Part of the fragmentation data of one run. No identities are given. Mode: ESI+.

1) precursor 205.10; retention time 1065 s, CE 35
188.10  1000

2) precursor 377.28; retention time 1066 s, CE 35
247.18  80; 289.37  38; 316.24  109; 317.28  1000; 318.38  12

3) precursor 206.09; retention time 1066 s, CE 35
188.14  1000; 189.10  565

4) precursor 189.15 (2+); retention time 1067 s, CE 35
58.06  20; 59.06  133; 60.04  141; 61.06  16; 144.11  111; 145.22  140; 146.09  892; 147.05  1000; 148.13  73; 170.09  29; 171.09  37; 219.09  25; 272.25  41; 273.23  149; 274.23  202; 275.29  616; 276.30  74; 287.25  15; 288.50  17; 289.22  43; 304.41  11; 305.36  23; 316.32  22; 317.24  23; 318.23  24

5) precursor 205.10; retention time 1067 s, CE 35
188.06  1000

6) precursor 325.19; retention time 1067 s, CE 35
114.24  35; 119.13  38; 136.03  122; 137.04  911; 145.02  27; 147.07  29; 159.17  177; 162.37  135; 163.06  696; 164.48  79; 165.17  222; 173.05  19; 180.51  30; 181.23  80; 182.08  71; 183.06  570; 201.03  17; 208.04  93; 209.14  868; 210.21  14; 218.15  46; 219.11  363; 221.05  33; 223.10  24; 236.10  129; 237.14  1000; 238.11  14; 248.99  159; 259.29  27; 261.22  20; 264.18  37; 265.17  77; 278.19  19; 279.19  160; 307.19  91; 316.08  20

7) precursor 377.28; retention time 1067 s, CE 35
247.26  63; 289.38  35; 316.26  136; 317.27  1000; 359.20  12

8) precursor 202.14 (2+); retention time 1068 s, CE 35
73.06  21; 128.13  37; 129.11  138; 130.19  106; 131.05  1000; 132.16  85; 160.26  13; 161.23  67; 212.22  142; 213.20  640; 214.17  64; 242.33  22; 243.19  77; 272.14  11; 272.97  24; 330.30  20; 331.27  63

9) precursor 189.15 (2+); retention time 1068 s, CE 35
58.02  18; 58.99  141; 60.05  132; 61.12  25; 144.08  110; 145.10  120; 146.09  1000; 147.08  934; 148.09  87; 170.04  33; 171.01  36; 218.45  15; 219.29  20; 272.31  59; 273.24  151; 274.25  194; 275.23  564; 276.28  82; 287.43  16; 289.17  45; 290.32  14; 303.22  13; 305.30  10; 315.29  12; 316.23  18; 317.24  27; 318.34  27; 319.39  12

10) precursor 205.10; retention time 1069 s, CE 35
188.13  1000

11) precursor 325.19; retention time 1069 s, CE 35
114.27  49; 119.08  40; 137.06  905; 145.14  46; 147.08  31; 159.13  127; 162.06  43; 163.06  704; 165.07  245; 180.97  62; 182.05  43; 183.09  618; 201.13  32; 209.01  1000; 209.96  35; 218.44  41; 219.26  298; 221.16  45; 223.13  26; 236.12  64; 237.12  932; 238.18  26; 246.99  27; 249.11  228; 257.02  23; 259.35  46; 264.48  39; 265.23  67; 266.38  31; 278.26  46; 279.27  152; 289.14  23; 302.47  30; 307.12  141; 311.22  58; 316.05  64

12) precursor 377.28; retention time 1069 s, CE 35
247.26  63; 289.29  35; 316.39  104; 317.28  1000; 318.32  15; 359.22  13

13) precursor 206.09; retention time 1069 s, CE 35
188.14  1000; 189.08  585

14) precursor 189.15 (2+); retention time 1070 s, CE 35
58.32  31; 59.00  148; 60.10  134; 61.13  19; 144.09  104; 145.15  167; 146.09  956; 147.06  1000; 148.14  89; 158.84  10; 160.15  10; 170.00  37; 171.12  48; 219.19  29; 272.28  47; 273.22  147; 274.27  238; 275.25  550; 276.22  84; 287.40  23; 288.31  27; 289.22  60; 290.18  12; 305.31  11; 317.22  47; 318.23  16; 319.37  15

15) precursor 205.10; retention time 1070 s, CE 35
188.12  1000

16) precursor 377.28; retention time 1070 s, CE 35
246.39  15; 247.21  82; 289.38  39; 316.50  189; 317.29  1000; 318.23  11; 359.19  15; 368.06  12

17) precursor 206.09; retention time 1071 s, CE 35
188.08  1000; 189.06  634

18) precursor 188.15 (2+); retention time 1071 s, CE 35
58.10  17; 59.00  52; 60.06  47; 144.09  101; 146.05  1000; 160.10  10; 170.11  37; 272.24  44; 273.16  149; 274.23  164; 275.29  31; 287.37  21; 288.21  17; 304.30  12; 315.25  10; 316.27  14

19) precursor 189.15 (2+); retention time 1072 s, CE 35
58.01  18; 59.07  139; 60.03  131; 61.14  24; 143.01  11; 144.10  97; 145.21  125; 146.09  930; 147.04  1000; 148.14  86; 170.10  39; 171.15  43; 219.23  26; 272.18  53; 273.23  156; 274.25  181; 275.20  495; 276.28  89; 277.35  12; 287.35  12; 288.38  17; 289.24  53; 290.37  10; 303.18  11; 305.38  17; 315.31  13; 317.34  48; 318.33  16

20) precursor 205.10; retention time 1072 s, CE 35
188.10  1000

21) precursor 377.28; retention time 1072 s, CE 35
247.24  93; 289.20  43; 316.40  104; 317.29  1000; 318.37  12; 359.07  15; 368.01  19; 368.69  12

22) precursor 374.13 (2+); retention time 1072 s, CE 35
181.18  11; 225.15  16; 244.20  31; 262.30  15; 275.09  65; 282.12  16; 286.36  13; 297.09  32; 304.07  172; 304.76  19; 313.08  120; 314.27  304; 315.29  115; 319.98  13; 329.24  21; 342.10  32; 343.13  73; 351.55  180; 352.22  321; 356.10  13; 365.00  1000; 365.69  69; 523.21  38; 563.25  14; 607.27  19; 625.21  11

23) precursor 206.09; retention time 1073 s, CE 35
188.19  1000; 189.08  555

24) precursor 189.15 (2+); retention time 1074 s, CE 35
58.11  28; 59.03  162; 60.11  137; 61.11  38; 143.11  23; 144.11  123; 145.10  138; 146.10  974; 147.05  1000; 148.18  90; 159.30  14; 170.02  33; 171.02  61; 179.13  13; 217.17  17; 219.22  23; 272.25  61; 273.22  172; 274.27  195; 275.23  585; 276.27  95; 287.15  15; 288.08  14; 289.33  92; 290.20  24; 305.34  10; 315.29  12; 316.39  18; 317.31  58; 318.26  19; 319.35  22

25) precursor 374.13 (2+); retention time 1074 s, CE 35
155.14  15; 181.26  17; 225.20  30; 244.26  26; 262.11  19; 275.04  83; 282.01  30; 286.35  14; 291.11  14; 297.00  35; 304.08  164; 304.83  11; 313.04  109; 314.28  281; 315.28  94; 320.13  16; 329.12  24; 342.08  28; 343.12  73; 351.97  611; 352.77  22; 365.04  1000; 365.72  69; 522.15  12; 523.16  60; 549.17  17; 563.15  17; 625.19  12

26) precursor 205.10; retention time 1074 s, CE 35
188.11  1000

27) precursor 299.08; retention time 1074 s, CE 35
125.15  20; 163.04  1000; 213.18  11; 231.10  11; 253.15  23; 263.00  13; 280.39  24; 281.10  125; 289.96  20

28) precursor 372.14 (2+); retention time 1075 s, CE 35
154.09  13; 180.12  16; 224.10  27; 260.54  26; 273.53  66; 280.47  25; 289.35  11; 295.52  38; 302.29  185; 310.62  11; 311.28  143; 318.17  13; 326.97  19; 340.22  38; 341.12  67; 349.06  65; 350.06  544; 350.78  26; 354.30  12; 363.06  1000; 363.72  64; 519.23  18; 520.19  49; 546.21  12; 603.18  22; 621.16  18

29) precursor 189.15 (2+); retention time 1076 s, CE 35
58.01  24; 59.04  143; 60.05  133; 61.11  21; 143.26  12; 144.10  121; 145.11  101; 146.06  969; 147.08  1000; 148.18  93; 158.99  15; 170.08  49; 171.14  71; 217.23  13; 218.33  11; 219.23  31; 272.21  45; 273.26  152; 274.22  137; 275.19  499; 276.23  87; 287.29  22; 288.43  32; 289.27  75; 290.29  13; 305.34  15; 316.35  18; 317.30  52; 319.28  16

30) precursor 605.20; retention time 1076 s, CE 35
225.12  24; 428.39  18; 429.32  132; 472.39  190; 473.22  1000; 519.06  19; 560.21  13; 561.17  98

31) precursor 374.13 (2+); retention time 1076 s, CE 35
155.15  22; 181.26  31; 225.14  44; 244.17  45; 245.27  14; 262.03  55; 275.04  156; 275.83  10; 282.02  48; 286.30  19; 291.22  12; 297.02  76; 304.12  121; 304.75  10; 313.07  201; 314.22  360; 315.25  146; 320.11  19; 328.39  10; 329.30  28; 341.57  12; 342.51  53; 343.15  74; 351.45  322; 352.20  820; 356.08  19; 364.99  1000; 365.75  56; 522.29  31; 523.19  75; 549.22  22; 563.23  21; 607.08  11; 625.22  20

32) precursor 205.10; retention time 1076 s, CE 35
188.05  1000

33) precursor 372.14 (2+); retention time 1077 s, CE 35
154.07  17; 180.14  23; 224.16  39; 260.57  44; 273.61  129; 280.13  25; 280.80  18; 289.21  18; 295.47  81; 302.30  135; 311.26  203; 318.15  19; 327.32  26; 340.05  31; 341.08  110; 341.93  13; 349.53  284; 350.17  676; 350.80  79; 354.22  16; 363.02  1000; 363.69  100; 519.18  31; 520.22  91; 546.28  23; 560.19  18; 579.34  11; 603.28  13; 621.21  25

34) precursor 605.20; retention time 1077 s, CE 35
225.16  28; 428.11  34; 429.23  148; 430.38  21; 471.37  36; 472.40  258; 473.20  1000; 474.23  190; 519.27  16; 560.48  32; 561.28  87; 562.30  27; 587.15  14

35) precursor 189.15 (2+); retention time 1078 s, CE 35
59.04  122; 60.10  126; 61.03  29; 143.04  12; 145.10  111; 147.03  1000; 161.13  11; 171.11  102; 219.14  18; 274.20  150; 275.24  524; 276.16  67; 288.60  42; 289.29  87; 290.33  23; 303.33  13; 305.34  18; 316.42  19; 317.26  53; 318.26  29; 319.30  15

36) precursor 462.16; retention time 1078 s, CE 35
147.03  1000; 253.27  25; 265.10  16; 281.50  37; 282.12  117; 282.72  791; 380.63  15; 381.33  11; 397.36  12; 443.23  32; 444.15  310; 452.94  123

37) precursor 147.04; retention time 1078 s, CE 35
91.05  17; 101.13  23; 119.00  1000; 128.99  165

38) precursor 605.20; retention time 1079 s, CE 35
225.17  26; 357.28  11; 428.26  33; 429.24  157; 430.24  31; 471.43  40; 472.37  248; 473.20  1000; 474.22  185; 519.22  12; 560.32  30; 561.25  95; 562.21  23; 587.20  18

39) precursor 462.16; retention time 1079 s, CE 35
147.06  1000; 253.14  19; 265.20  13; 281.23  27; 282.08  107; 282.75  754; 346.13  10; 380.51  16; 418.22  11; 443.19  135; 444.18  228; 447.83  11; 452.60  50; 453.21  60

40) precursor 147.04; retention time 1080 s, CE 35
91.12  20; 101.17  22; 104.96  11; 119.01  1000; 129.05  150

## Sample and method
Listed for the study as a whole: Physcomitrium patens, blank sample
Mass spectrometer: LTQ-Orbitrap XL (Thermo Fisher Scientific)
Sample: tissue: gametophore; organism: Physcomitrium patens; strain: Gransden; treatment: 15N treatment
Title: Physcomitrella patens metabolite analysis using stable isotopes
Accession: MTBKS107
